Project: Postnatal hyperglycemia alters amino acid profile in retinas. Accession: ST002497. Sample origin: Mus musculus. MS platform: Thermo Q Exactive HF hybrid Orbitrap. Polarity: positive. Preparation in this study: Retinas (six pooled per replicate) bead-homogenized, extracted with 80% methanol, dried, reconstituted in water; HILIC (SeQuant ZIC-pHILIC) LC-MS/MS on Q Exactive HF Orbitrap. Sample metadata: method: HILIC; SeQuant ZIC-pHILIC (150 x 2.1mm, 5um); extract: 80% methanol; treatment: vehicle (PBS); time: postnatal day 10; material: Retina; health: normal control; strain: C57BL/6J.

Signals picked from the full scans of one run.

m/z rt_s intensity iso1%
219.097 602 7.0e5 6
406.132 610 7.0e5 13
212.095 612 7.0e6 -
162.112 613 2.0e7 7
118.086 613 5.0e6 5
137.046 613 1.4e6 3
152.057 613 1.0e6 3
274.092 613 6.3e5 10
100.076 613 5.6e5 3
132.066 616 1.1e6 3
183.086 618 5.4e5 3
159.051 618 5.3e5 3
148.060 619 2.4e6 3
102.055 619 7.1e5 3
310.113 619 5.7e5 9
90.056 624 1.1e7 4
205.068 624 4.2e6 5
104.071 628 1.3e7 0
105.074 628 5.9e5 7
241.129 630 8.9e5 -
139.018 630 5.9e5 -
247.140 630 5.1e5 8
174.087 634 4.6e6 5
144.982 634 1.7e6 -
146.980 634 7.4e5 -
213.098 634 6.3e5 4
260.171 635 4.8e5 9
191.102 637 3.8e6 5
263.073 638 3.1e6 7
229.118 638 1.1e6 -
132.049 641 2.5e6 -
231.145 641 2.3e6 8
132.103 641 1.9e6 -
348.070 643 6.1e6 10
102.055 645 2.0e6 -
74.061 645 9.5e5 -
86.061 645 5.2e5 -
120.066 646 2.1e7 4
156.077 646 9.8e6 -
132.104 646 8.9e6 -
146.117 646 8.8e6 6
125.076 646 1.6e6 -
110.072 646 7.7e5 -
370.052 646 5.8e5 -
276.191 646 5.6e5 -
258.185 646 4.9e5 -
258.110 648 6.6e7 8
280.092 648 2.7e6 9
216.249 650 1.1e6 -
132.260 650 6.4e5 -
258.035 650 5.0e5 -
132.104 653 2.3e7 -
389.179 653 6.9e6 11
520.249 653 6.9e5 -
132.021 655 1.9e6 -
132.060 655 1.2e6 -
132.095 655 9.9e5 -
132.131 656 2.3e6 -
216.255 656 1.7e6 -
132.057 656 7.0e5 -
114.067 658 6.5e6 5
525.285 658 2.0e6 19
263.068 658 6.1e5 -
132.077 659 2.3e9 5
133.074 659 2.5e7 -
263.146 661 8.1e7 7
132.159 661 4.4e6 -
132.022 661 2.3e6 -
131.995 661 2.1e6 -
264.143 661 1.5e6 15
132.186 661 1.3e6 -
132.107 661 9.9e5 -
132.053 661 8.0e5 -
131.969 661 7.9e5 -
87.079 661 6.3e5 -
132.132 662 1.7e6 -
154.059 662 1.1e6 -
131.968 662 1.0e6 -
131.658 662 8.2e5 -
132.497 662 8.1e5 -
131.993 664 3.6e6 -
134.077 664 8.2e5 -
664.116 664 6.6e5 -
132.104 666 2.3e7 2
133.107 666 1.2e6 -
131.660 666 6.4e5 -
90.056 669 2.6e7 2
132.049 669 2.0e7 -
132.105 669 1.1e7 5
215.069 670 1.1e6 -
177.039 670 7.4e5 -
129.066 671 1.6e6 -
132.186 671 7.4e5 -
94.063 671 5.7e5 -
132.050 673 1.1e7 -
217.129 673 5.8e6 8
230.095 674 1.9e6 12
261.144 674 7.2e5 -
156.077 676 2.4e7 5
165.088 676 3.5e6 -
110.072 676 2.1e6 -
147.108 676 1.9e6 -
126.047 676 1.7e6 -
190.071 676 8.6e5 -
229.118 677 1.2e6 -
148.004 677 9.0e5 -
110.027 681 1.4e7 1
147.043 681 3.0e6 -
130.076 681 1.4e6 -
147.173 681 5.7e5 -
143.048 682 1.4e7 2
146.092 682 1.3e7 4
125.996 682 3.1e6 -
147.109 682 2.6e6 -
393.077 682 1.8e6 -
235.041 682 1.4e6 -
485.071 682 6.6e5 -
751.095 682 5.4e5 12
126.022 684 2.8e8 2
251.036 684 4.2e7 3
167.048 684 1.3e7 3
376.051 684 6.8e6 6
501.066 684 3.6e6 9
626.081 684 2.5e6 17
518.093 684 2.3e6 8
127.021 684 1.6e6 -
108.012 684 8.3e5 -
189.123 684 7.3e5 -
160.108 684 7.3e5 -
643.107 684 4.8e5 -
308.091 686 1.9e7 8
125.996 686 3.0e6 -
522.120 686 2.7e6 10
272.091 686 1.3e6 9
647.135 686 8.9e5 17
127.019 686 8.6e5 -
433.106 686 8.5e5 -
397.105 686 5.3e5 -
147.076 688 5.1e8 6
84.045 688 3.4e7 4
126.048 688 2.4e6 -
130.077 688 2.1e6 6
130.050 689 2.1e8 6
147.044 689 5.3e6 6
101.071 689 4.0e6 4
171.076 691 1.2e7 6
148.073 691 3.4e6 6
130.076 691 2.0e6 6
126.047 691 1.7e6 -
147.173 691 8.7e5 -
131.047 691 6.2e5 -
293.145 691 6.2e5 -
147.044 692 5.3e6 6
130.023 692 2.2e6 -
523.104 692 7.3e5 -
288.074 695 4.8e5 -
273.075 697 2.0e6 8
184.117 697 1.6e6 -
125.996 697 8.9e5 -
175.071 697 6.5e5 -
133.061 700 6.3e6 3
102.055 700 5.5e6 4
90.056 700 1.9e6 -
154.074 700 1.8e6 -
147.045 700 6.5e5 -
148.060 701 1.9e8 6
176.103 701 1.2e7 4
309.088 701 5.1e5 -
148.027 703 1.9e6 -
148.094 703 7.1e5 16
98.985 703 4.9e5 -
176.055 704 8.7e6 6
104.052 704 2.9e6 -
158.045 704 1.2e6 -
184.210 704 5.0e5 -
184.028 706 7.0e6 5
184.118 706 6.8e6 6
125.000 706 2.2e6 -
185.070 706 2.1e6 -
86.097 706 1.8e6 4
184.073 707 7.7e8 5
367.139 707 4.1e7 9
104.090 707 3.0e6 5
98.985 707 6.4e5 -
86.075 707 5.6e5 -
87.059 707 5.5e5 13
104.071 709 2.5e8 0
86.061 709 4.5e7 4
87.045 709 4.3e7 4
105.074 709 1.1e7 1
184.027 709 6.1e6 -
69.034 709 3.0e6 -
206.055 709 1.9e6 -
80.050 709 8.0e5 8
550.206 709 6.5e5 -
389.121 709 5.5e5 -
68.050 709 5.0e5 -
184.028 710 5.5e6 -
128.071 710 1.7e6 -
184.119 712 4.0e6 7
104.052 712 2.6e6 5
104.090 713 2.6e6 4
427.106 713 1.1e6 11
86.075 713 4.8e5 -
249.054 714 6.4e5 -
315.158 714 5.1e5 -
184.116 716 1.2e6 -
168.044 716 7.8e5 -
152.049 717 3.0e6 2
134.045 719 3.2e7 4
262.050 719 4.8e6 -
162.076 719 3.9e6 4
116.035 719 4.9e5 -
74.024 719 4.9e5 -
227.114 721 1.0e7 8
139.055 721 7.6e5 -
76.040 722 2.4e7 2
88.040 722 2.8e6 2
110.072 722 1.2e6 5
173.021 722 8.6e5 -
399.129 722 7.3e5 12
98.985 722 5.1e5 -
428.037 723 1.2e6 12
216.063 724 9.1e6 4
118.061 724 8.1e6 2
156.077 726 1.0e7 4
83.061 726 2.1e6 4
165.088 726 1.5e6 -
238.045 726 6.4e5 -
106.050 727 2.0e7 3
110.057 729 1.5e6 -
212.095 730 8.4e6 -
184.029 730 6.9e5 -
276.119 732 2.3e7 10
192.032 732 1.5e7 6
489.114 732 3.9e6 14
196.039 732 1.8e6 -
245.113 732 1.2e6 11
325.043 732 6.0e5 10
146.027 733 2.0e6 3
245.061 733 1.7e6 2
625.116 733 5.8e5 -
204.087 733 5.0e5 -
112.051 733 5.0e5 -
212.043 735 4.5e6 3
176.103 736 3.2e7 6
159.076 736 9.4e6 5
205.082 738 5.0e6 5
608.089 738 1.2e6 -
113.071 738 7.1e5 5
399.144 743 6.9e6 14
176.067 745 5.7e5 4
139.018 750 6.9e5 -
231.097 751 1.9e6 7
157.080 751 4.9e5 -
164.008 758 1.2e6 2
235.092 758 1.1e6 7
305.027 758 4.9e5 4
424.064 762 8.1e5 6
175.082 763 3.9e6 4
142.026 765 3.2e7 2
283.045 765 4.7e6 3
277.096 765 2.6e6 9
308.091 766 2.3e6 10
262.103 767 6.2e5 10
144.982 769 1.8e6 -
146.980 769 7.9e5 -
324.059 770 6.1e5 9
437.134 784 1.6e6 14
447.068 793 1.1e6 10
584.089 805 1.4e6 13
422.036 805 6.7e5 8
405.009 805 5.9e5 8
198.097 807 8.1e5 4
268.103 807 7.3e5 7
171.113 808 5.6e5 -
203.052 810 1.7e6 4
176.038 810 1.1e6 4
223.075 810 1.0e6 5
274.014 810 8.7e5 5
364.065 818 2.5e6 9
291.130 819 2.7e6 9
305.098 832 1.6e7 12
327.080 832 3.9e6 10
350.155 832 3.9e6 13
148.060 832 2.5e6 4
631.171 832 1.8e6 23
581.194 832 6.5e5 22
277.103 834 1.9e7 11
299.085 834 5.3e5 10
427.095 835 1.4e6 11
104.088 848 4.8e5 -
710.079 853 5.7e5 -
74.097 854 6.2e6 4
104.127 854 5.6e5 -
104.126 860 2.5e6 -
104.126 861 2.5e6 -
242.642 864 2.4e6 23
104.087 865 1.8e6 14
105.113 867 5.9e5 -
104.088 869 4.5e6 6
710.222 869 6.3e5 -
104.089 870 2.6e6 10
635.142 870 8.7e5 23
104.165 870 5.9e5 -
262.139 870 5.2e5 8
104.107 872 3.7e8 6
613.159 872 1.0e7 20
709.936 872 6.6e5 -
307.083 873 5.6e6 20
105.104 873 1.2e6 -
263.087 874 5.5e5 13
304.161 874 4.8e5 12
104.088 876 3.7e6 -
104.088 883 1.7e6 -
126.103 883 8.7e5 -
104.127 885 1.5e6 -
104.088 887 7.2e5 -
131.118 892 9.0e5 -
215.016 906 2.2e6 5
156.077 915 1.2e6 -
104.071 915 6.8e5 -
175.144 963 4.9e6 8
203.150 972 9.1e6 8
128.954 989 5.8e5 -
86.097 1000 1.0e7 0
87.100 1000 6.1e5 2
298.187 1005 6.9e5 12
383.129 1017 2.0e6 13
360.032 1018 5.4e5 -
189.160 1020 9.2e6 9
367.134 1020 4.9e6 14
322.077 1021 2.8e7 12
665.129 1021 6.1e6 22
304.066 1021 1.3e6 12
660.174 1021 6.0e5 24
339.103 1021 5.5e5 12
344.059 1023 1.1e7 11
100.113 1030 3.3e6 6
116.071 1056 2.8e6 5
133.097 1058 5.1e6 0
115.087 1058 6.7e5 4
189.135 1078 8.8e5 5
161.128 1087 3.3e6 7
137.071 1095 4.3e6 7
246.181 1101 1.4e7 12
123.594 1101 1.1e6 -
128.954 1104 7.8e5 -
147.113 1151 4.4e7 7
130.086 1151 1.1e7 6
191.102 1151 1.2e6 6
191.077 1151 9.4e5 5
84.081 1153 3.7e6 5
137.103 1153 5.6e5 -
155.127 1154 3.0e6 -
169.095 1154 2.8e6 4
358.200 1154 7.7e5 15
175.161 1206 5.0e5 6
175.119 1210 5.4e7 7
197.101 1210 9.7e5 -
176.116 1212 7.1e5 -
130.098 1214 5.5e5 4
175.077 1214 4.9e5 7
185.127 1216 9.7e6 -
139.018 1229 1.3e6 -
189.134 1240 4.0e6 7
97.992 1255 4.9e5 -
128.953 1475 4.7e7 1
168.946 1475 9.7e6 1
234.917 1475 5.7e6 2
296.918 1475 2.2e6 3
274.910 1475 2.2e6 2
106.972 1475 2.0e6 1
318.900 1475 1.3e6 3
380.900 1475 1.1e6 4
274.936 1475 1.1e6 -
358.918 1475 9.7e5 4
340.882 1475 7.6e5 3
212.935 1475 6.9e5 3
526.883 1475 6.6e5 7
208.938 1475 5.6e5 -
105.043 1477 8.8e5 3
128.980 1479 5.2e5 -
184.920 1495 5.6e5 -
144.927 1497 2.8e6 1
78.956 1501 1.5e6 -
160.901 1512 3.5e6 1
216.868 1518 5.0e5 -
250.051 1520 1.1e6 -
176.875 1525 4.1e7 1
94.930 1525 3.1e7 0
276.831 1525 2.9e6 2
232.841 1525 2.4e6 1
338.832 1525 2.3e6 4
138.919 1525 2.1e6 -
314.787 1525 2.0e6 2
376.787 1525 1.8e6 3
438.788 1525 1.2e6 -
476.744 1525 6.5e5 4
180.871 1525 6.2e5 -
538.744 1525 6.0e5 -
238.875 1525 5.6e5 -
638.701 1525 5.3e5 -
79.990 1526 9.9e5 2
144.928 1567 9.0e5 -
